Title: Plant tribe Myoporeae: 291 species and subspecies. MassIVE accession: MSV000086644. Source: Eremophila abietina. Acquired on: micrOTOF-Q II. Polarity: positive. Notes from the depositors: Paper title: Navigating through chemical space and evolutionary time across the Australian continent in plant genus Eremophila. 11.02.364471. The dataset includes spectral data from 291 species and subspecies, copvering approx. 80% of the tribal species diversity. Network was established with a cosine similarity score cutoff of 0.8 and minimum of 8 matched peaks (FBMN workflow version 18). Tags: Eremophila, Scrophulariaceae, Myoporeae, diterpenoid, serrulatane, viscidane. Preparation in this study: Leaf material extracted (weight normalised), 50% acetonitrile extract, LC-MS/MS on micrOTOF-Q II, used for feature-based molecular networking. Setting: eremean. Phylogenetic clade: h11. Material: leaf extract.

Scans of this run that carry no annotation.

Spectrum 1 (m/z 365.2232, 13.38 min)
315.1944:999 287.2003:924 93.0696:646 241.1944:630 107.0850:624 269.1895:604 123.1163:580 173.1319:547 95.0853:532 135.1165:528

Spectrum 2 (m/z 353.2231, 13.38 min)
107.0849:999 135.0798:989 163.0734:741 121.0989:704 95.0858:636 109.1003:622 123.1152:615 93.0686:552 133.1006:503 81.0692:499

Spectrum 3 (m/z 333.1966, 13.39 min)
151.0740:999 107.0853:896 81.0693:781 135.1168:698 95.0860:686 109.0998:590 133.1005:571 119.0871:566 317.2123:559 173.1311:540

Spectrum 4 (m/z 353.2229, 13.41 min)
135.0801:999 107.0848:857 163.0746:809 109.1009:768 123.1163:723 133.1004:712 95.0859:705 81.0698:583 93.0696:540 121.1009:535

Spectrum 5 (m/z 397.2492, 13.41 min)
287.2007:999 315.1934:823 107.0847:810 269.1883:774 151.0733:761 297.1861:615 179.0723:602 173.1333:517 333.2032:494 109.1006:480

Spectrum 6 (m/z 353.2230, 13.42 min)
135.0800:999 107.0849:895 109.1011:742 163.0752:713 95.0849:652 123.1163:642 133.1010:578 93.0694:504 121.1016:485 81.0696:460

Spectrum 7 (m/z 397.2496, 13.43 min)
107.0850:999 287.1996:979 151.0747:877 315.1956:819 269.1889:567 179.0701:467 333.2032:466 173.1317:432 297.1812:430 121.1009:342

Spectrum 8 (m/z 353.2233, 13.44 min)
107.0846:999 135.0797:972 163.0746:745 109.1003:731 95.0851:656 133.1001:585 81.0699:584 123.1160:570 121.1009:556 93.0699:527

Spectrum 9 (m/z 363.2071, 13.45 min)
315.1955:999 287.1998:887 107.0850:655 269.1886:641 121.0994:518 123.1156:517 297.1812:502 93.0688:487 173.1305:457 133.1014:450

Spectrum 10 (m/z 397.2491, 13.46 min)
287.1998:999 107.0851:844 151.0750:777 315.1965:717 269.1888:582 179.0703:453 297.1835:406 333.2061:394 163.1101:375 173.1320:359

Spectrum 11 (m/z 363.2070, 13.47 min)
287.2012:999 315.1938:951 107.0856:653 173.1307:600 269.1892:443 95.0867:422 333.2023:420 135.1128:405 123.1159:404 133.1008:394

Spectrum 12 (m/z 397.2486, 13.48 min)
107.0846:999 287.2003:948 151.0746:766 315.1935:691 269.1900:537 179.0693:500 333.2053:443 297.1833:438 123.0795:350 133.1002:324

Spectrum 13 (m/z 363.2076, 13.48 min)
287.2011:999 315.1956:653 107.0853:592 269.1856:527 133.0999:478 147.1145:456 123.1162:449 95.0851:425 297.1880:419 145.0991:414

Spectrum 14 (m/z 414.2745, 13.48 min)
315.1930:999 287.1986:778 333.2042:662 107.0849:587 347.2202:548 269.1866:493 297.1865:408 151.0749:406 179.0693:293 251.1788:214

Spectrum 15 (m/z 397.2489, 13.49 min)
287.1996:999 151.0749:895 107.0854:839 315.1944:652 269.1892:575 179.0693:504 297.1842:473 333.2054:390 121.1004:352 133.1004:310

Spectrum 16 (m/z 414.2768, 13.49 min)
315.1965:999 287.2008:908 107.0838:901 333.2046:888 347.2225:618 151.0754:487 269.1881:472 297.1850:471 316.1985:304 179.0710:300

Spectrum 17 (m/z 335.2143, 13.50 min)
107.0847:999 119.0854:769 133.0990:687 95.0856:598 93.0702:564 147.1145:553 105.0693:551 135.1165:543 81.0692:511 109.1006:467

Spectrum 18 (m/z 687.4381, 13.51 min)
353.2296:999 335.2216:747 354.2336:262 317.2098:261 336.2197:253 318.2130:82 299.1960:59 337.2310:53 289.2137:40 273.2244:27

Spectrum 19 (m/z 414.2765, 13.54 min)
315.1946:999 287.1997:694 347.2226:570 333.2066:541 297.1830:468 269.1883:370 107.0853:357 179.0693:289 151.0734:257 173.1320:241

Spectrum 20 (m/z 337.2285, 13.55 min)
107.0846:999 119.0855:949 81.0699:782 105.0699:707 93.0693:679 121.1009:665 147.1167:585 133.1027:548 95.0868:540 91.0549:512

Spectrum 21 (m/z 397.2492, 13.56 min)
287.2003:999 107.0851:893 151.0742:700 315.1949:658 269.1880:608 179.1039:513 297.1843:488 179.0704:486 173.1319:474 133.1006:408

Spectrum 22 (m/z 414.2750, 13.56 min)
315.1954:999 287.1992:954 333.2057:576 269.1897:500 347.2192:490 107.0849:477 297.1833:435 179.0682:418 169.0847:336 179.1036:320

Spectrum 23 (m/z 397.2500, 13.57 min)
287.1993:999 107.0853:985 151.0748:743 269.1885:736 315.1938:682 179.1028:630 179.0695:610 297.1842:528 173.1328:489 133.1001:453

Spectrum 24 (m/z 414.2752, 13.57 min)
315.1935:999 287.1984:778 297.1834:475 333.2033:465 107.0852:443 347.2210:424 269.1881:337 151.0741:321 179.0707:292 329.2115:276

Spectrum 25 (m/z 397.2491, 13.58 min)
287.1991:999 107.0852:820 315.1941:669 151.0744:617 269.1888:575 179.0696:556 179.1048:522 297.1833:465 173.1318:465 133.1003:383

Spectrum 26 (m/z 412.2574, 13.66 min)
315.1954:999 287.2004:721 333.2072:481 297.1854:437 107.0851:403 269.1918:400 347.2209:369 151.0756:320 179.0708:296 173.1323:292

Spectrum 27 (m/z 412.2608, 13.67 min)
315.1947:999 287.1987:922 333.2040:610 297.1848:506 269.1878:440 107.0850:405 347.2226:400 179.1022:348 151.0751:328 179.0717:327

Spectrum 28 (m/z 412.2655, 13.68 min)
315.1961:999 287.1986:799 347.2203:505 333.2054:479 297.1844:467 107.0843:352 269.1914:328 179.0690:309 169.0865:253 151.0760:248

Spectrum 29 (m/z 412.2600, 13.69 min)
315.1951:999 287.1980:748 333.2050:609 297.1850:493 347.2196:453 151.0756:327 107.0853:324 179.0701:280 173.1318:260 313.1809:258

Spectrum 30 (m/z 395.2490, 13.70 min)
287.2002:999 107.0857:945 315.1940:701 269.1906:657 133.1008:623 151.0723:590 179.0690:568 173.1323:520 313.1805:442 123.0788:394

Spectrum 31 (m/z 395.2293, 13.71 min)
287.1999:999 133.1005:915 107.0859:834 151.0745:696 315.1936:651 137.0585:643 269.1893:617 179.0700:580 285.1825:576 123.0796:546

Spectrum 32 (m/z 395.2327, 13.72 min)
107.0859:999 133.1003:915 93.0695:691 287.1990:673 151.0750:618 179.0677:590 137.0592:557 285.1838:519 315.1976:507 269.1906:444

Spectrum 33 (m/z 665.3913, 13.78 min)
315.1937:999 333.2072:630 297.1811:308 334.2053:205 269.1877:168 316.1960:137 81.0653:127 271.1928:112 333.2969:95 540.1323:81

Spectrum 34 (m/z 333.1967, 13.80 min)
107.0849:999 107.0484:941 81.0692:833 93.0696:704 105.0682:656 95.0861:646 133.1004:621 119.0849:606 109.1012:601 121.1012:582

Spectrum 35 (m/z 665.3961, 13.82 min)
315.1945:999 333.2070:710 297.1856:423 334.2118:188 316.1968:156 269.1882:110 287.1986:108 149.1289:72 279.1668:69 298.2040:57

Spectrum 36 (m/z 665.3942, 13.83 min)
315.1941:999 333.2050:953 297.1800:479 269.1892:232 334.2086:186 316.1958:176 287.2008:130 271.1995:106 133.0597:106 298.1867:106

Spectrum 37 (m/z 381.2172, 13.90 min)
167.0701:999 93.0699:423 147.1149:319 111.0777:251 81.0709:214 95.0856:203 151.0735:199 107.0837:195 121.0667:192 121.1004:170

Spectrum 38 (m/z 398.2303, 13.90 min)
167.0699:999 165.1289:417 147.1159:370 195.0594:180 331.1888:171 105.0691:161 151.0740:146 93.0708:136 121.0621:132 107.0873:128

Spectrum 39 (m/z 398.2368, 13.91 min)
167.0703:999 165.1258:456 147.1168:410 137.1320:309 331.1922:255 93.0704:192 303.1930:188 313.1797:177 121.0651:175 139.0767:167

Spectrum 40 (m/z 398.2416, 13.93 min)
167.0692:999 165.1274:406 93.0692:277 147.1158:273 137.1322:200 331.1921:168 313.1770:141 121.0991:132 151.0752:107 168.0713:105

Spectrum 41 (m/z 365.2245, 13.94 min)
133.1005:999 299.2023:545 123.1163:440 121.1000:429 119.0840:424 315.1931:414 93.0685:378 175.1467:375 185.1368:375 131.0840:367

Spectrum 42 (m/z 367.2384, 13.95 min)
133.1006:999 123.1161:451 151.1112:422 107.0866:397 299.1998:374 147.1160:326 317.2090:289 121.1006:285 119.0852:261 173.1311:232

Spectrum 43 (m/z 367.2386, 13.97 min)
133.1003:999 299.2000:530 123.1163:522 151.1112:448 107.0850:418 147.1165:340 121.1007:297 317.2110:270 253.1952:269 119.0852:241

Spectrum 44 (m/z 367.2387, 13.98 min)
133.1006:999 299.1987:559 151.1110:514 123.1159:495 107.0850:389 147.1158:389 317.2098:324 121.1002:290 253.1947:255 119.0854:252

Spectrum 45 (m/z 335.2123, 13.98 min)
133.1006:999 151.1096:507 107.0849:505 123.1164:497 175.1454:396 121.1018:386 119.0862:360 147.1181:337 173.1324:247 93.0709:244

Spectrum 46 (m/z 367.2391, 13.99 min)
133.1005:999 299.1997:544 123.1159:429 151.1109:426 107.0852:358 147.1159:329 317.2099:313 121.1007:274 253.1928:253 119.0849:228

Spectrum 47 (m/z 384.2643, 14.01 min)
299.1983:999 317.2110:940 133.0999:855 151.1131:606 123.1154:556 335.2220:454 107.0841:331 175.1462:320 289.2178:268 253.1949:264

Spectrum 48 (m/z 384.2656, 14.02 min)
299.2002:999 317.2111:954 133.1017:835 151.1117:579 123.1189:475 335.2200:472 289.2153:334 271.2023:300 300.1987:290 211.1460:286

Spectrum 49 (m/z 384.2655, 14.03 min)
317.2119:999 299.1994:915 133.1017:843 151.1110:777 123.1163:670 335.2180:460 253.1918:425 289.2154:350 107.0885:301 121.1011:293

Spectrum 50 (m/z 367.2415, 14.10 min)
133.1005:999 299.2002:573 151.1110:455 123.1164:441 107.0855:350 147.1156:315 317.2112:306 121.1007:289 119.0850:258 253.1950:241

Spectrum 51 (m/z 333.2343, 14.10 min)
133.1007:999 147.1159:519 151.1096:453 107.0849:451 123.1165:415 121.1009:396 119.0869:395 175.1452:391 93.0690:386 105.0686:335

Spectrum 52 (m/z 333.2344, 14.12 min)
133.1010:999 151.1104:787 119.0851:667 123.1180:639 147.1170:548 121.1001:520 175.1473:470 93.0718:449 105.0687:446 107.0859:442

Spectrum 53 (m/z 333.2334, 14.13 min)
133.1014:999 119.0851:698 107.0851:658 123.1168:605 151.1124:600 175.1447:556 121.1005:460 131.0839:460 105.0694:442 95.0835:361

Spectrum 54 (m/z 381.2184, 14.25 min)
167.0707:999 93.0709:346 81.0698:260 147.1152:256 165.1295:211 111.0797:205 121.1019:179 95.0843:174 105.0702:161 107.0856:159

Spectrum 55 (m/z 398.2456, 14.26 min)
167.0705:999 165.1271:296 137.1308:191 93.0691:184 147.1164:172 81.0695:113 121.0988:111 139.0771:104 168.0732:96 111.0788:80

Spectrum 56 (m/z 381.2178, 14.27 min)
167.0700:999 93.0706:307 147.1166:259 165.1266:256 137.1337:217 139.0751:174 81.0698:163 168.0747:158 95.0858:148 121.0640:141

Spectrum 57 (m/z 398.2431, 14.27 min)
167.0702:999 165.1273:316 137.1321:227 93.0686:210 147.1148:207 139.0749:111 185.0818:95 81.0694:91 168.0752:88 121.0999:87

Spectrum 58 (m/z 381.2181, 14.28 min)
167.0697:999 93.0701:274 165.1266:235 147.1168:215 81.0701:202 137.1311:160 121.0994:147 111.0790:123 139.0762:111 121.0630:110

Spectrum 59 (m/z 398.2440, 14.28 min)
167.0698:999 165.1273:406 137.1325:235 147.1149:224 93.0697:208 168.0738:128 81.0695:128 139.0745:124 121.1012:106 185.0816:91

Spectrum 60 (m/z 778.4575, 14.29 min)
381.2256:999 382.2280:226 398.2529:111 349.2027:48 165.1266:38 367.2106:24 383.2287:20

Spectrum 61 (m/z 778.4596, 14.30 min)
381.2256:999 382.2299:208 398.2561:107 349.2013:49 165.1268:43 383.2280:31 399.2546:29 167.0703:21 367.2007:21

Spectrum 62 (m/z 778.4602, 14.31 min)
381.2267:999 382.2281:185 398.2550:114 349.1988:52 165.1263:41 399.2502:38 383.2300:32 367.2126:22

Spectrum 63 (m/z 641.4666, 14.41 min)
257.2255:999 303.2308:852 285.2210:299 304.2362:201 258.2304:199 247.1692:174 179.1052:166 109.1007:153 175.1475:109 221.1542:105

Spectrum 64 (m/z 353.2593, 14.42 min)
121.0997:999 95.0861:882 107.0857:724 81.0693:649 161.1316:610 109.1018:582 93.0695:536 105.0686:527 133.0991:519 147.1159:505

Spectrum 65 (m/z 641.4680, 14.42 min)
257.2256:999 303.2306:954 285.2222:249 258.2278:246 247.1669:240 304.2364:193 95.0843:147 109.0999:139 179.1061:127 193.1217:112

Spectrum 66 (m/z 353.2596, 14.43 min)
121.1010:999 95.0849:980 109.1011:919 161.1311:838 107.0853:824 81.0699:796 93.0696:610 123.1169:602 147.1155:601 135.1163:551

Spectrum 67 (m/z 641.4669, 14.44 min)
257.2254:999 303.2315:817 285.2212:292 258.2303:207 304.2342:202 247.1685:166 109.1007:154 179.1058:138 175.1470:127 221.1538:120

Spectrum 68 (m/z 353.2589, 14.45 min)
121.1011:999 95.0862:854 81.0694:694 107.0852:675 109.1003:667 135.1159:627 161.1326:572 147.1166:534 93.0704:506 119.0854:505

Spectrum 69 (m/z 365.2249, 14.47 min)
133.0994:999 315.1996:619 107.0846:575 123.1149:529 269.1892:510 135.1159:464 147.1161:447 297.1877:430 119.0849:417 131.0850:416

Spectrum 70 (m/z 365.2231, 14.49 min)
133.1016:999 107.0839:707 297.1874:660 269.1850:628 147.1155:623 315.1950:611 109.0987:519 185.1299:489 173.1314:481 161.1311:476

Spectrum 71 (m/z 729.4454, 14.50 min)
347.2210:999 315.1962:314 365.2318:300 348.2234:214 289.2154:111 333.2054:94 316.1989:88 287.1984:84 366.2337:84 297.1855:78

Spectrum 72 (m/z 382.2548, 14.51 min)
315.1941:999 297.1855:503 269.1866:482 287.2023:347 133.1011:267 147.1160:258 289.2168:254 347.2236:245 121.0984:202 161.1300:194

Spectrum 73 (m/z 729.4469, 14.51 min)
347.2210:999 315.1960:360 365.2310:284 348.2243:240 333.2068:98 289.2169:98 297.1867:77 366.2367:73 316.1991:72 287.1983:58

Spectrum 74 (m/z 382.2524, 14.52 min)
315.1940:999 297.1819:825 287.1981:513 269.1895:488 347.2229:316 289.2189:297 133.1024:263 279.1730:261 121.1009:240 298.1884:238

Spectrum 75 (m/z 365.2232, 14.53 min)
133.1012:999 297.1854:896 269.1880:731 315.1942:631 147.1163:600 109.1008:582 121.1004:578 287.2003:569 185.1310:541 119.0853:539

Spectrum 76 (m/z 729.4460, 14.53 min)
347.2206:999 315.1948:305 365.2317:263 348.2250:219 289.2143:107 333.2056:85 297.1864:81 316.1968:75 366.2358:66 287.2001:58

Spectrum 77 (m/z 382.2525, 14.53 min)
315.1959:999 297.1827:888 287.2005:528 269.1884:506 289.2146:434 279.1754:355 147.1171:330 133.1012:330 298.1845:292 347.2234:280

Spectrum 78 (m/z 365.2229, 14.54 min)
133.1017:999 297.1837:990 147.1156:838 315.1971:754 269.1884:752 107.0853:731 109.1000:695 95.0859:661 287.2001:657 93.0697:651

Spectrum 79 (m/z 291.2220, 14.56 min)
107.0854:999 95.0854:920 133.1001:830 147.1170:698 121.0996:587 81.0699:576 93.0696:560 145.1011:559 255.2088:545 105.0693:533

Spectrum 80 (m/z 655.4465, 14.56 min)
347.2214:999 315.1959:439 348.2233:269 365.2275:255 273.2198:242 297.1823:152 289.2155:141 316.1995:118 287.2012:112 333.2038:108

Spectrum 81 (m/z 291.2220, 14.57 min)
133.1004:999 147.1155:842 95.0852:813 93.0697:780 81.0695:757 159.1145:733 135.1153:633 107.0861:632 105.0693:630 121.1008:606

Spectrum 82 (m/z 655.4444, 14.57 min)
347.2208:999 315.1980:383 348.2251:278 273.2220:246 365.2326:177 297.1828:173 333.2054:120 287.2011:108 255.2114:101 316.1985:95

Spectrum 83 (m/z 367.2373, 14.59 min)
133.0998:999 107.0847:747 123.1169:734 109.1008:697 121.0998:678 95.0869:659 147.1152:527 175.1473:513 93.0684:510 131.0845:506

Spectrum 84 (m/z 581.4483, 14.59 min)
273.2190:999 255.2103:685 123.1147:279 215.1796:274 291.2292:232 233.1903:190 135.1139:181 274.2239:167 159.1191:160 95.0841:157

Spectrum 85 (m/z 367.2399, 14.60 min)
133.1008:999 121.1004:856 107.0844:835 147.1168:804 109.1000:728 119.0865:727 95.0854:718 123.1158:714 93.0697:642 303.2278:639

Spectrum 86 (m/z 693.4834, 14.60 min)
693.4923:999 319.2256:529 339.2515:452 675.4813:346 301.2138:298 337.2356:254 676.4816:220 303.2301:183 321.2415:175 338.2450:154

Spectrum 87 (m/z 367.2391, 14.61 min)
133.1010:999 109.1000:877 147.1170:825 175.1490:785 107.0852:719 121.1006:715 123.1161:700 95.0852:685 119.0856:680 303.2307:601

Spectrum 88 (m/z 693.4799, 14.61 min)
339.2472:999 319.2260:959 675.4769:839 301.2128:754 337.2399:620 321.2426:582 355.2481:444 657.4788:425 676.4922:384 320.2284:361

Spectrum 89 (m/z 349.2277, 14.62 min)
175.1485:999 133.1005:579 119.0853:524 107.0848:397 147.1158:391 81.0693:343 197.1294:327 135.1170:257 105.0701:250 95.0855:244

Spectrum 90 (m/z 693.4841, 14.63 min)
319.2243:999 675.4819:973 693.4857:839 339.2510:809 337.2347:655 301.2131:491 321.2445:475 676.4908:385 657.4714:330 303.2328:301

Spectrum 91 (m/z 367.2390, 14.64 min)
175.1480:999 147.1165:729 133.1005:564 299.1989:552 211.1480:528 253.1944:429 119.0851:412 197.1322:396 107.0854:373 161.1328:336

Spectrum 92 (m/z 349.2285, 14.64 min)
175.1469:999 133.1007:435 119.0857:414 147.1166:360 105.0691:334 161.1313:289 107.0862:278 121.0998:264 253.1929:261 81.0702:233

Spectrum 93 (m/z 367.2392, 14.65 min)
175.1471:999 147.1159:580 211.1473:500 299.1990:487 133.1008:457 119.0854:400 253.1946:393 197.1314:368 107.0845:303 271.2043:302

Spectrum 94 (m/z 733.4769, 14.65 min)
349.2365:999 367.2467:620 331.2254:305 350.2397:229 368.2498:121 317.2095:112 299.2000:73 332.2282:65 313.2154:55 271.2024:44

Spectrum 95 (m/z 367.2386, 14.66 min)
175.1473:999 147.1160:585 299.2000:519 133.1009:502 211.1477:490 119.0850:452 253.1944:432 197.1316:402 107.0851:318 121.1001:299

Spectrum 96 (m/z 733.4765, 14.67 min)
349.2361:999 367.2471:588 331.2264:305 350.2394:229 317.2101:127 368.2505:127 299.1994:66 332.2298:66 313.2158:61 271.2039:41

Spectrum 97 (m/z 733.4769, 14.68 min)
349.2365:999 367.2475:598 331.2258:311 350.2405:236 317.2101:127 368.2511:126 299.1992:70 332.2292:63 313.2163:55 271.2047:44

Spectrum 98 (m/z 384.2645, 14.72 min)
175.1481:999 299.1987:858 253.1935:715 349.2377:655 211.1452:582 317.2086:560 271.2036:511 147.1143:451 133.1012:388 331.2266:350

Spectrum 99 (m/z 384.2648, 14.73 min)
175.1473:999 299.2021:633 349.2351:593 317.2102:449 253.1934:446 289.2117:426 147.1162:402 211.1458:389 271.2014:343 133.1008:329

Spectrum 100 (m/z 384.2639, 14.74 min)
175.1460:999 299.1986:883 147.1155:737 253.1932:623 349.2353:564 271.2043:510 317.2126:503 211.1469:501 229.1567:441 331.2256:352

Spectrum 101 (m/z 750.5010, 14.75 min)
367.2471:999 349.2360:444 368.2492:235 350.2393:97 331.2250:66 384.2734:44 369.2528:34 569.3420:30 317.2084:23 332.2210:21

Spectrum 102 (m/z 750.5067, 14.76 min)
367.2468:999 349.2365:472 368.2502:215 350.2415:76 331.2279:66 384.2727:36 569.3435:29 369.2545:27 317.2141:25

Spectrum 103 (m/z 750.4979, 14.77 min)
367.2477:999 349.2362:410 368.2517:215 350.2400:98 331.2245:62 384.2741:48 369.2531:31 569.3408:30 317.2093:29

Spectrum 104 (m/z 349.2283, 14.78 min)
175.1472:999 119.0847:518 133.1012:464 147.1160:448 105.0699:330 161.1317:319 107.0855:296 121.1000:249 197.1301:242 135.1154:216

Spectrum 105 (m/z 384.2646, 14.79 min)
175.1477:999 299.1984:931 211.1475:586 271.2039:558 349.2354:522 147.1168:497 253.1960:477 317.2085:467 289.2172:454 331.2248:360

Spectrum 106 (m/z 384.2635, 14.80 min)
299.2004:999 175.1476:944 147.1166:622 317.2111:613 349.2369:571 271.2052:568 211.1481:553 253.1948:438 289.2134:427 331.2242:398

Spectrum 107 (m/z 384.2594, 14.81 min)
299.1990:999 175.1465:847 253.1950:594 147.1160:453 211.1472:427 349.2368:420 197.1301:379 271.2043:368 331.2260:321 229.1576:318

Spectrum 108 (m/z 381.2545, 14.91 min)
303.2292:999 123.1167:881 95.0859:608 109.1018:514 121.0997:465 81.0701:446 175.1498:443 107.0848:435 285.2186:413 147.1154:407

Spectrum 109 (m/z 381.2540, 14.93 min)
303.2308:999 123.1165:578 95.0855:458 109.1011:417 121.1005:401 285.2225:325 135.1159:309 147.1176:296 81.0697:289 107.0864:274

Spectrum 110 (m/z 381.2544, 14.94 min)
303.2310:999 123.1158:673 95.0852:528 109.1008:436 121.1008:405 107.0854:398 135.1163:344 93.0700:298 81.0695:288 161.1318:278

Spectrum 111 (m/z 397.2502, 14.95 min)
127.1121:999 109.1005:885 303.2300:588 321.2457:225 123.1177:161 121.1003:151 95.0850:140 93.0676:138 81.0692:127 285.2177:110

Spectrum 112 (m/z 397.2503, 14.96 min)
127.1101:999 109.1011:586 303.2299:260 128.1146:172 83.0842:116 287.1958:65 110.1015:64 285.2174:60 123.1177:58 321.2504:44

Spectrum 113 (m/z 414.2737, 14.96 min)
127.1110:999 109.1006:354 128.1134:104 110.1063:64 287.2014:47 315.1919:46 67.0553:33 297.1828:27 347.2262:25 269.1914:24

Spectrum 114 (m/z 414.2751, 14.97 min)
127.1112:999 109.1005:373 128.1135:108 315.1926:63 83.0839:38 67.0524:31 110.1032:30 297.1843:29 287.2001:25

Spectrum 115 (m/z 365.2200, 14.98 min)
175.1473:999 147.1161:611 133.1006:522 211.1471:399 299.1982:396 253.1971:375 119.0843:355 121.0995:324 107.0858:314 105.0684:304

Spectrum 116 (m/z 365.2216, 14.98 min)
175.1476:999 147.1143:675 133.1013:531 299.2022:520 119.0853:487 211.1487:395 107.0843:376 253.1952:343 105.0707:330 197.1318:323

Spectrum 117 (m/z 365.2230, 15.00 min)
175.1464:999 147.1148:555 253.1937:520 299.1988:484 133.1018:473 161.1289:472 121.0995:459 211.1504:452 119.0847:418 271.2001:397

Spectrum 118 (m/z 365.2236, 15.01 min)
175.1474:999 147.1156:757 211.1467:676 119.0856:585 197.1317:489 107.0846:481 253.1931:445 299.1938:444 161.1294:440 271.2066:424
